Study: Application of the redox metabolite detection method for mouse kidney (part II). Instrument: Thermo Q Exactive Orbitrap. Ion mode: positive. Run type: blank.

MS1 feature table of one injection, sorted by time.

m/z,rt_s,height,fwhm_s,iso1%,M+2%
600.520,340,1.8e5,87,-,-
611.185,340,1.8e5,52,-,-
150.027,340,1.7e5,24,-,-
900.800,340,1.6e5,25,-,-
284.331,340,1.6e5,13,-,-
524.361,340,1.5e5,21,-,-
685.203,340,1.3e5,16,-,-
127.112,340,1.0e5,15,-,-
166.053,340,8.8e4,10,-,-
517.296,341,2.5e5,56,-,-
232.040,341,1.6e5,32,-,-
169.170,341,9.4e4,13,-,-
758.220,343,1.4e5,12,-,-
552.209,343,1.3e5,15,-,-
214.180,343,1.3e5,25,-,-
510.312,343,1.0e5,16,-,-
407.269,344,5.4e5,137,-,-
212.013,344,4.8e5,19,-,-
850.784,344,2.1e5,63,-,-
212.131,344,2.1e5,27,-,-
205.137,344,1.3e5,32,-,-
260.149,344,1.2e5,13,-,-
684.614,344,1.1e5,7,-,-
903.819,346,2.4e5,88,-,-
904.828,346,2.3e5,59,-,-
403.202,346,2.1e5,90,-,-
306.300,346,1.8e5,118,-,-
495.352,346,1.6e5,18,-,-
186.185,346,1.2e5,7,-,-
218.139,346,1.2e5,13,-,-
112.076,346,1.1e5,21,-,-
340.618,346,1.1e5,16,-,-
527.157,346,9.1e4,13,-,-
212.175,347,3.5e5,7,-,-
173.165,347,2.1e5,25,-,-
647.248,347,1.7e5,19,-,-
280.105,347,1.4e5,21,-,-
371.101,347,1.2e5,19,-,-
432.069,347,1.1e5,16,-,-
635.272,347,9.9e4,18,-,-
116.107,349,1.4e5,53,-,-
422.338,349,1.3e5,27,-,-
179.128,349,1.2e5,25,-,-
249.206,349,9.0e4,10,-,-
551.211,350,2.9e5,31,-,-
131.162,350,2.3e5,90,-,-
336.105,350,1.7e5,124,-,-
174.112,350,1.7e5,10,-,-
592.435,350,1.3e5,9,-,-
256.059,350,1.2e5,12,-,-
541.704,352,3.0e5,19,-,-
312.167,352,3.0e5,37,-,-
628.551,352,1.6e5,50,-,-
399.347,352,1.6e5,96,-,-
179.064,352,1.2e5,21,-,-
148.025,352,1.2e5,35,-,-
227.200,352,1.2e5,16,-,-
173.114,352,9.6e4,16,-,-
371.326,352,9.4e4,7,-,-
656.582,353,2.1e5,55,-,-
292.284,353,1.4e5,34,-,-
130.086,353,1.2e5,24,-,-
166.975,353,1.1e5,13,-,-
104.099,353,1.0e5,31,-,-
614.949,353,1.0e5,13,-,-
190.100,355,2.6e5,21,-,-
358.980,355,2.2e5,83,-,-
215.139,355,1.6e5,15,-,-
212.125,355,1.6e5,34,-,-
318.157,355,1.5e5,13,-,-
204.044,355,1.2e5,7,-,-
439.211,355,1.0e5,18,-,-
221.139,355,1.0e5,12,-,-
185.117,356,1.6e5,32,-,-
851.789,356,1.4e5,47,-,-
142.123,356,1.1e5,15,-,-
252.048,356,1.1e5,9,-,-
493.408,356,1.1e5,22,-,-
415.131,356,1.0e5,13,-,-
400.254,358,1.9e5,22,-,-
877.803,359,2.4e5,83,-,-
394.353,359,2.2e5,152,-,-
482.406,359,2.1e5,43,-,-
506.369,359,1.6e5,63,-,-
157.134,359,1.5e5,12,-,-
400.306,359,1.5e5,75,-,-
218.102,359,1.4e5,25,-,-
820.738,359,1.4e5,10,-,-
186.185,359,9.9e4,13,-,-
369.428,361,5.7e5,99,-,-
195.084,361,3.9e5,56,-,-
380.241,361,3.6e5,121,-,-
630.494,361,2.5e5,71,-,-
588.447,361,2.2e5,127,-,-
502.349,361,1.5e5,21,-,-
149.117,361,1.4e5,52,-,-
426.182,361,1.2e5,9,-,-
180.102,361,1.1e5,18,-,-
139.123,361,1.1e5,15,-,-
432.238,362,2.6e5,111,-,-
242.284,362,2.0e5,75,-,-
186.149,362,1.7e5,75,-,-
344.035,362,1.4e5,15,-,-
127.075,362,1.2e5,28,-,-
216.095,362,1.2e5,22,-,-
224.186,362,1.0e5,16,-,-
171.107,364,3.9e5,15,-,-
409.183,364,3.9e5,115,-,-
194.077,364,3.2e5,9,-,-
212.118,364,2.4e5,13,-,-
822.753,364,1.8e5,55,-,-
315.177,364,1.6e5,12,-,-
874.785,364,1.6e5,68,-,-
869.338,364,1.5e5,29,-,-
270.315,364,1.5e5,41,-,-
227.139,364,1.5e5,10,-,-
101.060,364,1.4e5,24,-,-
428.158,364,1.3e5,28,-,-
532.385,365,3.6e5,102,-,-
876.800,365,3.6e5,66,-,-
878.813,365,2.1e5,35,-,-
250.988,365,2.0e5,50,-,-
237.196,365,1.4e5,65,-,-
556.441,365,1.2e5,10,-,-
577.414,365,1.2e5,16,-,-
808.739,365,1.2e5,41,-,-
849.773,365,1.1e5,9,-,-
371.327,365,1.1e5,12,-,-
209.154,367,1.6e5,44,-,-
435.301,367,1.3e5,59,-,-
314.147,367,1.2e5,43,-,-
213.112,367,1.1e5,16,-,-
212.011,368,4.4e5,6,-,-
171.120,368,4.4e5,35,-,-
212.121,368,3.5e5,10,-,-
194.094,368,3.2e5,15,-,-
212.073,368,3.0e5,24,-,-
190.116,368,2.3e5,41,-,-
229.216,368,1.7e5,15,-,-
200.164,368,1.7e5,87,-,-
663.453,368,1.4e5,15,-,-
210.197,368,1.3e5,29,-,-
227.200,368,1.1e5,15,-,-
297.058,369,4.0e5,106,-,-
415.042,369,3.5e5,72,-,-
350.326,369,2.7e5,118,-,-
342.170,369,1.5e5,13,-,-
341.397,369,1.2e5,19,-,-
135.080,369,1.1e5,46,-,-
235.153,369,9.4e4,13,-,-
75.055,371,4.4e5,74,-,-
235.913,371,1.8e5,78,-,-
405.300,371,1.4e5,62,-,-
614.447,371,1.1e5,24,-,-
355.117,372,1.8e5,77,-,-
506.296,372,1.7e5,37,-,-
900.801,372,1.6e5,12,-,-
339.264,372,1.5e5,40,-,-
231.134,372,1.4e5,37,-,-
449.338,372,1.0e5,16,-,-
144.138,374,2.5e5,97,-,-
408.273,374,1.8e5,90,-,-
465.377,374,1.7e5,18,-,-
177.055,374,1.3e5,13,-,-
217.107,374,1.1e5,31,-,-
298.347,375,2.9e5,68,-,-
519.296,375,2.4e5,108,-,-
102.091,375,1.8e5,100,-,-
178.986,375,1.7e5,25,-,-
614.483,375,1.6e5,22,-,-
173.154,375,1.3e5,16,-,-
473.103,375,1.0e5,16,-,-
438.379,377,2.6e5,99,-,-
166.098,377,2.3e5,116,-,-
212.139,377,1.7e5,62,-,-
380.337,377,1.7e5,35,-,-
296.207,377,1.4e5,16,-,-
313.176,377,1.1e5,18,-,-
212.012,378,4.8e5,21,-,-
417.040,378,2.4e5,77,-,-
471.105,378,1.7e5,56,-,-
214.180,378,1.5e5,22,-,-
148.133,378,1.4e5,18,-,-
118.086,378,1.4e5,22,-,-
474.380,378,1.3e5,16,-,-
116.053,380,3.9e5,81,-,-
361.366,380,3.4e5,114,-,-
338.342,380,3.0e5,93,-,-
415.211,380,2.5e5,72,-,-
336.311,380,2.2e5,63,-,-
271.132,380,2.0e5,52,-,-
305.269,380,1.5e5,12,-,-
207.019,380,9.1e4,18,-,-
251.185,381,4.5e5,171,-,-
466.278,381,1.6e5,13,-,-
194.072,381,1.6e5,16,-,-
385.180,381,1.5e5,100,-,-
144.113,381,1.3e5,25,-,-
205.143,381,9.0e4,9,-,-
212.128,383,2.9e5,24,-,-
